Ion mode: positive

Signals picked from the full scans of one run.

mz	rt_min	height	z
509.142	5.49	3.3e1	-
392.261	5.49	3.0e1	-
401.161	5.49	1.6e1	-
110.022	5.49	1.5e1	-
186.958	5.50	2.5e1	-
1181.323	5.50	1.2e1	-
179.145	5.50	1.2e1	-
771.226	5.51	4.3e1	-
829.200	5.51	1.9e1	-
768.282	5.51	1.3e1	-
671.211	5.52	5.7e1	-
759.215	5.53	4.6e1	1
714.213	5.53	2.5e1	-
588.085	5.53	1.8e1	-
491.133	5.54	4.0e1	-
772.219	5.54	2.9e1	-
155.003	5.54	2.7e1	-
788.127	5.55	2.3e1	-
177.059	5.55	1.9e1	-
835.264	5.56	3.6e1	-
447.228	5.56	3.1e1	-
557.172	5.56	4.2e1	-
285.175	5.56	3.2e1	-
317.257	5.56	1.2e1	-
595.298	5.58	5.3e1	-
186.961	5.58	2.5e1	-
271.199	5.59	4.2e1	-
115.966	5.62	1.5e1	-
401.167	5.63	3.0e1	-
787.283	5.63	2.1e1	-
201.017	5.63	2.0e1	-
249.109	5.63	1.3e1	-
493.135	5.64	3.8e1	-
158.005	5.64	1.7e1	-
143.966	5.64	1.3e1	-
563.293	5.66	4.5e1	-
766.305	5.66	2.4e1	-
581.290	5.66	1.8e1	-
128.953	5.67	2.9e1	-
739.195	5.69	4.9e1	-
102.092	5.69	2.8e1	-
182.991	5.69	1.6e1	-
859.221	5.69	1.1e1	-
653.209	5.69	1.1e1	-
112.016	5.71	1.9e1	-
741.201	5.72	3.5e1	-
774.241	5.72	1.4e1	-
285.172	5.72	3.0e1	-
578.108	5.72	1.3e1	-
143.962	5.73	1.1e1	-
111.021	5.74	5.1e1	-
111.986	5.74	1.6e1	-
115.971	5.75	1.4e1	-
437.181	5.78	1.1e1	-
1051.729	5.79	1.9e1	-
1055.399	5.80	1.1e1	-
271.194	5.82	2.2e1	-
468.235	5.83	2.5e1	-
745.210	5.84	3.7e1	-
719.217	5.84	3.5e1	-
980.469	5.85	1.5e1	-
439.204	5.87	1.6e1	-
111.986	5.88	1.9e1	-
237.964	5.89	5.6e1	-
139.041	5.89	5.4e1	-
1137.196	5.89	3.3e1	-
121.030	5.89	2.5e1	-
343.223	5.89	1.1e1	-
1209.745	5.90	1.9e1	-
1465.899	5.93	2.3e1	-
102.095	5.93	2.2e1	-
832.255	5.93	1.5e1	-
689.209	5.94	5.0e1	-
112.018	5.94	2.8e1	-
527.162	5.94	2.7e1	-
1462.801	5.95	2.2e1	-
687.207	5.96	3.1e1	-
110.020	5.96	1.9e1	-
155.001	5.97	2.5e1	-
801.245	5.97	1.9e1	-
100.510	5.97	1.6e1	-
185.989	5.97	1.5e1	-
155.005	5.99	2.7e1	-
805.218	6.00	3.9e1	1
745.212	6.00	5.7e1	-
115.967	6.00	1.5e1	-
186.967	6.01	3.1e1	-
282.063	6.01	2.4e1	-
193.126	6.01	1.5e1	-
102.091	6.02	2.1e1	-
201.016	6.02	1.7e1	-
158.004	6.02	1.5e1	-
128.954	6.03	4.2e1	-
579.139	6.03	1.3e1	-
110.018	6.03	1.3e1	-
469.114	6.05	4.3e1	-
353.096	6.07	2.7e1	-
557.172	6.09	2.1e1	-
671.202	6.10	2.5e1	-
527.149	6.12	1.9e1	-
